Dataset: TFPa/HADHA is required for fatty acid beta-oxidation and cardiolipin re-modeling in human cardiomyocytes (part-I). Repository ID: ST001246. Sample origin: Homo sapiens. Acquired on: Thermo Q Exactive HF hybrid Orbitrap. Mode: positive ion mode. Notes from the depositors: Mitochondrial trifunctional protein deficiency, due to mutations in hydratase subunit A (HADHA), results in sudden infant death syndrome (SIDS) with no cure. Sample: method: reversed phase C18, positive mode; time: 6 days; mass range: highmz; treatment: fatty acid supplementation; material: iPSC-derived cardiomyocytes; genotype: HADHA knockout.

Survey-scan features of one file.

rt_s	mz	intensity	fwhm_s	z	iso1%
594	1215.971	4.3e4	4	1	96
594	1597.427	4.2e4	3	1	102
594	1504.022	3.6e5	7	1	81
594	1526.002	1.9e5	7	1	81
594	1579.931	1.2e5	7	-	-
594	1547.988	1.2e5	6	1	88
594	1623.444	8.5e4	4	1	105
594	1278.353	8.1e4	4	1	81
594	1606.954	6.2e4	6	-	-
594	1639.892	6.1e4	7	1	72
594	1276.353	5.9e4	4	-	-
594	1725.492	5.0e4	3	1	154
594	1697.847	3.8e4	8	1	85
595	1277.355	8.1e4	4	-	-
595	1632.414	6.6e4	4	1	29
595	1607.954	4.7e4	8	-	-
595	1752.510	4.3e4	6	-	-
595	1280.351	4.0e4	4	1	63
596	1649.462	1.2e5	5	1	97
596	1241.988	6.3e4	4	1	89
597	1534.356	4.0e4	3	1	91
598	1783.481	4.4e5	5	-	-
598	1560.372	9.7e4	3	1	124
598	1586.388	1.4e5	3	1	108
598	1675.477	1.4e5	4	1	116
599	1809.498	3.3e5	10	-	-
599	1701.493	2.3e5	4	1	122
599	1765.406	5.8e4	3	1	85
599	1530.036	5.4e4	10	-	-
599	1612.403	1.2e5	4	1	122
599	1764.398	4.5e4	3	-	-
599	1748.436	4.4e4	4	1	123
600	1614.410	7.9e4	4	1	48
600	1531.044	4.1e4	9	-	-
600	1727.508	3.2e5	4	1	114
600	1525.084	1.1e5	6	1	71
600	1509.061	8.1e4	5	1	51
600	1790.415	7.1e4	3	1	136
600	1704.509	5.9e4	4	-	-
600	1849.382	5.5e4	4	1	123
600	1268.003	4.9e4	7	-	-
600	1933.353	3.9e4	4	-	-
601	1934.354	4.5e4	4	1	99
601	1753.524	2.9e5	3	1	134
601	1779.538	1.5e5	3	1	116
601	1508.057	1.1e5	7	-	-
601	1816.437	8.3e4	3	1	123
601	1638.422	7.4e4	3	1	97
601	1730.527	6.8e4	3	1	24
601	1269.007	6.0e4	6	1	33
601	1467.005	5.5e4	5	-	-
601	1842.451	4.3e4	3	1	150
601	1774.452	4.1e4	3	1	153
601	1848.380	4.0e4	4	-	-
601	1874.395	5.3e4	3	1	126
601	1901.413	5.2e4	2	1	91
603	1294.020	4.7e4	7	1	85
605	1886.540	6.3e4	5	1	119
605	1834.510	2.1e5	9	1	129
605	1860.525	1.3e5	6	1	136
606	1805.555	4.0e4	4	-	-
606	1382.003	5.4e4	9	1	29
607	1381.000	1.2e5	8	-	-
607	1398.027	9.4e4	9	1	46
607	1409.021	6.8e4	9	-	-
607	1423.959	4.0e4	7	-	-
608	1423.039	4.1e5	9	1	84
608	1427.993	3.2e5	8	1	82
608	1449.973	1.8e5	7	1	87
608	1379.996	1.4e5	9	-	-
608	1471.956	1.3e5	7	1	86
608	1397.023	1.1e5	9	-	-
608	1401.979	9.4e4	7	1	83
608	1720.464	5.7e4	6	1	111
608	1694.449	4.5e4	8	1	114
608	1529.914	3.9e4	6	1	107
608	1748.488	4.1e4	6	-	-
609	1746.481	5.6e4	8	-	-
609	1556.936	3.9e4	6	1	76
609	1747.484	6.9e4	7	-	-
610	1475.987	1.4e5	9	1	84
610	1498.974	8.2e4	7	-	-
611	1454.009	2.7e5	10	1	83
611	1497.971	1.1e5	7	-	-
611	1502.002	1.1e5	9	1	84
611	1523.987	7.2e4	9	1	83
611	1772.495	4.7e4	8	1	114
612	1268.128	3.9e4	4	1	91
612	1481.028	1.8e5	9	-	-
612	1432.027	4.1e5	8	1	89
612	1450.058	3.0e5	7	-	-
613	1480.023	2.1e5	10	-	-
613	1435.036	5.3e4	8	1	33
613	1475.068	3.8e5	9	-	-
613	1449.054	3.6e5	7	-	-
613	1888.555	8.8e4	8	-	-
613	1506.036	7.4e4	9	-	-
613	1350.372	6.2e4	4	1	124
613	1727.511	4.0e4	3	1	130
613	1458.041	4.2e5	9	1	88
613	1434.033	1.7e5	8	-	-
613	1866.556	5.8e4	6	-	-
613	1841.539	4.7e4	4	-	-
613	1817.432	4.3e4	3	-	-
614	1862.540	4.3e5	7	-	-
614	1477.077	1.5e5	7	1	22
614	1753.524	1.5e5	4	1	122
614	1451.062	1.4e5	7	-	-
614	1502.091	1.2e5	6	-	-
614	1352.372	8.6e4	4	1	80
614	1844.456	7.2e4	4	-	-
614	1507.041	6.4e4	8	1	70
614	1486.065	6.1e4	9	1	35
614	1842.445	5.9e4	3	-	-
614	1927.429	5.5e4	4	-	-
614	1859.591	4.6e4	5	-	-
614	1902.412	4.6e4	4	-	-
615	1476.072	3.4e5	7	-	-
615	1779.540	2.8e5	3	1	132
615	1805.555	2.5e5	4	1	145
615	1484.056	1.8e5	7	1	72
615	1831.570	1.7e5	4	1	119
615	1501.083	1.6e5	7	-	-
615	1869.472	9.9e4	4	1	96
615	1843.454	8.9e4	3	-	-
615	1857.584	6.0e4	6	1	126
615	1928.430	5.7e4	5	1	91
615	1894.485	5.0e4	4	1	154
615	1926.424	4.1e4	5	-	-
615	1903.414	3.9e4	5	-	-
615	1656.429	2.8e5	2	1	107
615	1868.465	6.0e4	4	-	-
615	1503.099	5.7e4	6	-	-
615	1651.479	4.2e4	3	1	103
615	1953.450	3.8e4	5	1	104
616	1704.511	3.0e5	3	-	-
616	1677.494	1.4e5	3	1	115
616	1451.282	7.8e4	4	1	69
617	1766.411	3.8e4	4	1	150
617	1580.400	3.3e5	3	1	109
617	1703.508	2.5e5	3	-	-
617	1889.560	1.1e5	8	1	68
617	1575.444	9.8e4	4	1	117
617	1450.277	8.9e4	3	-	-
617	1819.453	5.9e4	6	-	-
618	1601.460	4.1e5	3	1	113
618	1729.524	2.4e5	4	1	130
618	1476.293	8.6e4	3	1	118
618	1792.430	4.7e4	3	1	146
618	1649.407	7.5e4	3	1	54
618	1631.492	6.5e4	4	-	-
618	1217.987	6.2e4	4	1	84
618	1502.308	5.0e4	2	-	-
618	1690.380	4.4e4	2	1	111
618	1662.460	4.1e5	4	1	23
618	1718.397	1.0e5	3	-	-
618	1637.447	8.4e4	3	1	20
618	1674.419	7.7e4	4	1	124
618	1648.404	6.5e4	3	-	-
618	1775.363	5.8e4	3	1	83
618	1503.312	5.7e4	3	-	-
618	1244.003	5.5e4	3	-	-
618	1818.449	5.1e4	4	-	-
618	1722.476	4.7e4	4	-	-
619	1658.699	4.0e4	2	1	127
619	1719.398	6.2e4	3	1	57
620	1716.395	9.1e4	3	1	128
620	1774.359	4.2e4	2	-	-
620	1755.540	2.1e5	5	1	130
620	1800.376	5.4e4	2	1	142
620	1723.479	5.1e4	4	-	-
620	1887.354	4.8e4	2	1	57
620	1245.006	4.7e4	4	-	-
620	1742.409	2.0e5	2	1	135
620	1700.436	1.2e5	2	1	109
620	1828.394	9.1e4	2	1	72
620	1845.469	5.8e4	2	-	-
620	1527.097	5.1e4	2	-	-
620	1748.491	4.7e4	5	1	155
620	1831.405	3.9e4	1	-	-
620	1782.558	1.8e5	3	-	-
620	1469.020	6.0e4	12	-	-
620	1886.349	5.4e4	2	-	-
621	1768.431	2.8e5	3	1	137
621	1726.448	1.5e5	3	1	116
621	1752.461	1.4e5	5	-	-
621	1710.683	1.3e5	3	1	124
621	1754.471	1.2e5	5	-	-
621	1710.743	9.1e4	4	1	123
621	1472.042	7.8e4	3	-	-
621	1852.406	7.6e4	3	1	128
621	1684.719	7.6e4	4	-	-
621	1830.396	7.2e4	3	-	-
621	1774.498	6.4e4	4	1	125
621	1510.072	4.9e4	2	-	-
621	1690.474	4.5e4	4	-	-
621	1706.787	4.1e4	2	-	-
621	1826.392	6.9e4	3	1	164
621	1847.469	4.7e4	2	-	-
622	1755.530	5.5e4	1	-	-
622	1794.449	2.5e5	4	1	118
622	1779.478	1.4e5	6	1	72
622	1753.467	1.3e5	5	-	-
622	1854.412	9.3e4	3	1	82
622	1804.487	9.0e4	6	-	-
622	1806.498	6.5e4	5	-	-
622	1470.022	4.8e4	3	-	-
622	1737.770	1.1e5	5	-	-
622	1750.491	4.5e4	1	-	-
624	1808.578	9.1e4	7	-	-
624	1763.642	7.4e4	2	-	-
624	1762.724	7.1e4	2	-	-
624	1737.628	6.9e4	2	-	-
624	1762.789	5.1e4	4	1	128
624	1820.466	2.3e5	5	1	142
624	1846.484	1.2e5	5	-	-
624	1778.478	1.1e5	7	-	-
624	1849.492	1.0e5	4	1	64
624	1805.491	9.8e4	6	-	-
624	1830.499	7.9e4	1	1	84
624	1881.427	7.5e4	5	1	80
624	1742.517	5.9e4	4	-	-
624	1938.384	5.1e4	4	-	-
624	1833.582	4.1e4	3	1	173
625	1908.448	4.3e4	4	-	-
626	1838.540	3.1e5	4	1	121
626	1786.575	2.0e5	4	-	-
626	1847.487	1.6e5	5	1	84
626	1878.427	6.6e4	4	1	130
626	1904.440	5.7e4	3	1	131
626	1718.483	4.7e4	5	-	-
626	1800.528	3.8e4	4	1	113
626	1809.586	2.1e5	5	-	-
626	1864.557	1.8e5	4	1	125
626	1642.451	8.7e4	3	1	100
626	1669.472	7.7e4	5	-	-
626	1890.574	7.3e4	8	-	-
626	1770.521	6.5e4	5	1	112
626	1873.503	6.3e4	5	1	98
626	1744.501	6.1e4	5	1	117
626	1797.547	6.0e4	4	1	63
626	1616.434	5.7e4	2	1	90
626	1296.035	5.3e4	6	1	100
626	1774.510	4.4e4	4	-	-
626	1939.381	3.9e4	6	-	-
627	1872.500	4.3e4	7	-	-
627	1719.487	3.9e4	6	-	-
627	1670.475	4.8e4	4	-	-
627	1796.542	4.6e4	4	-	-
628	1931.464	4.3e4	10	1	105
628	1425.052	3.9e4	9	1	88
629	1699.482	1.2e5	4	-	-
629	1434.041	1.0e5	8	1	89
629	1451.069	8.4e4	8	-	-
629	1668.466	6.4e4	5	-	-
629	1694.484	5.7e4	10	-	-
629	1408.023	5.0e4	8	1	82
629	1672.464	4.3e4	5	1	108
630	1725.498	1.9e5	6	1	61
630	1698.480	1.0e5	5	-	-
630	1700.486	6.9e4	4	-	-
630	1427.389	7.0e4	4	1	71
631	1724.495	1.6e5	6	-	-
631	1424.389	5.3e4	5	-	-
631	1751.514	2.3e5	7	1	70
631	1891.576	9.0e4	9	-	-
632	1425.391	7.6e4	4	1	112
632	1777.529	2.2e5	6	-	-
632	1750.511	2.0e5	6	-	-
632	1452.074	6.3e4	7	-	-
632	1483.044	4.9e4	7	-	-
633	1776.526	1.8e5	6	-	-
633	1802.542	1.1e5	6	1	129
633	1892.588	2.0e5	9	-	-
633	1835.603	1.8e5	5	-	-
633	1778.535	1.3e5	6	1	46
633	1460.058	1.1e5	5	1	89
633	1861.617	1.1e5	4	1	124
633	1477.084	9.5e4	5	1	86
633	1720.499	8.6e4	6	-	-
633	1695.487	7.0e4	9	-	-
633	1838.609	6.1e4	2	-	-
633	1810.590	2.8e5	5	1	61
633	1731.539	4.3e4	4	-	-
633	1898.516	4.1e4	5	1	147
634	1759.562	8.9e4	5	-	-
634	1746.516	1.0e5	9	-	-
634	1748.521	7.1e4	5	-	-
634	1805.542	4.7e4	6	-	-
634	1696.489	4.3e4	9	-	-
638	1918.604	5.4e4	6	1	127
639	1893.591	2.6e5	9	1	66
639	1322.053	5.2e4	5	1	77
639	1836.605	2.4e5	3	1	67
639	1747.519	1.0e5	9	-	-
639	1796.534	9.3e4	2	1	127
639	1823.551	9.1e4	2	-	-
639	1771.519	8.3e4	2	1	111
639	1828.558	5.3e4	9	1	135
639	1888.637	4.0e4	8	1	82
640	1220.003	4.3e4	2	1	90
640	1721.500	1.1e5	3	1	70
640	1246.017	4.5e4	3	1	81
640	1669.469	3.8e4	2	-	-
641	1707.541	1.4e5	3	1	126
641	1694.497	8.0e4	5	1	106
641	1822.474	7.5e4	2	1	123
641	1752.519	7.0e4	3	1	138
641	1726.509	6.3e4	3	1	101
641	1671.483	5.1e4	4	1	65
641	1796.458	4.9e4	1	1	136
641	1680.452	5.4e4	4	1	45
641	1848.491	3.8e4	3	1	154
641	1723.421	3.8e4	1	-	-
641	1779.534	5.5e4	4	-	-
641	1832.420	4.6e4	4	-	-
642	1785.586	4.0e5	3	1	129
642	1772.456	2.4e5	5	1	127
642	1812.604	1.8e5	5	-	-
642	1746.435	1.6e5	3	1	125
642	1506.337	6.3e4	5	-	-
642	1480.327	5.5e4	6	-	-
642	1833.423	4.3e4	3	1	73
643	1689.696	1.7e5	4	-	-
643	1756.495	1.6e5	6	-	-
643	1730.482	1.5e5	5	1	121
643	1714.715	1.2e5	4	-	-
643	1689.754	1.1e5	4	1	67
643	1714.772	1.0e5	3	1	148
643	1683.794	1.0e5	3	1	120
643	1678.448	6.8e4	4	1	115
643	1685.663	6.3e4	3	-	-
644	1319.232	1.5e5	4	-	-
644	1704.465	1.4e5	4	1	102
644	1710.684	1.1e5	2	-	-
644	1709.815	1.1e5	3	1	119
644	1736.839	8.9e4	5	-	-
644	1757.494	1.6e5	5	-	-
644	1802.481	1.2e5	5	-	-
644	1507.342	8.8e4	5	-	-
644	1481.324	5.6e4	6	-	-
645	1740.794	9.2e4	5	1	120
645	1741.663	8.5e4	3	-	-
645	1798.477	2.6e5	5	1	118
645	1758.499	1.2e5	5	-	-
645	1320.237	1.2e5	4	1	42
645	1293.215	7.7e4	4	1	90
645	1803.488	7.2e4	2	-	-
645	1533.356	6.3e4	3	1	87
645	1508.346	5.2e4	3	-	-
645	1783.511	1.4e5	6	1	71
645	1808.521	9.1e4	5	-	-
645	1857.440	5.7e4	6	1	103
645	1804.516	4.6e4	4	-	-
645	1832.425	4.5e4	1	-	-
646	1741.736	1.4e5	3	-	-
646	1859.438	7.4e4	5	1	83
646	1532.354	7.1e4	2	-	-
646	1824.496	2.7e5	4	1	111
646	1499.412	1.3e5	4	1	124
646	1782.505	1.2e5	6	-	-
646	1886.456	8.3e4	4	1	46
646	1766.817	8.2e4	3	-	-
646	1670.481	7.8e4	5	-	-
646	1759.494	6.8e4	1	-	-
646	1810.528	6.8e4	5	-	-
646	1834.537	6.1e4	3	-	-
646	1856.431	5.8e4	2	-	-
646	1503.406	5.0e4	4	-	-
646	1469.015	5.0e4	2	-	-
646	1793.841	4.7e4	2	-	-
646	1457.019	3.9e4	2	-	-
646	1855.522	3.9e4	3	-	-
646	1876.514	4.0e4	1	-	-
647	1671.485	7.0e4	5	-	-
647	1850.512	1.4e5	4	1	123
647	1791.604	1.3e5	3	-	-
647	1502.408	1.0e5	4	-	-
647	1882.453	5.9e4	4	-	-
647	1879.542	5.0e4	3	-	-
647	1752.546	3.8e4	2	-	-
648	1883.460	9.2e4	3	1	94
648	1498.409	7.8e4	4	-	-
648	1813.616	4.0e5	5	1	132
648	1748.531	3.2e5	3	1	121
648	1774.549	2.7e5	4	1	138
648	1722.514	2.5e5	4	1	123
648	1801.569	1.9e5	4	-	-
648	1797.576	1.5e5	3	1	15
648	1696.498	1.5e5	3	1	118
648	1869.593	1.1e5	6	-	-
648	1809.524	1.0e5	5	-	-
648	1895.608	7.1e4	5	-	-
648	1835.538	7.0e4	5	1	61
648	1876.531	6.2e4	3	1	122
648	1908.473	5.9e4	4	1	137
648	1273.037	4.9e4	4	-	-
648	1462.072	4.4e4	2	1	87
648	1941.414	4.1e4	3	1	126
649	1800.567	1.5e5	3	-	-
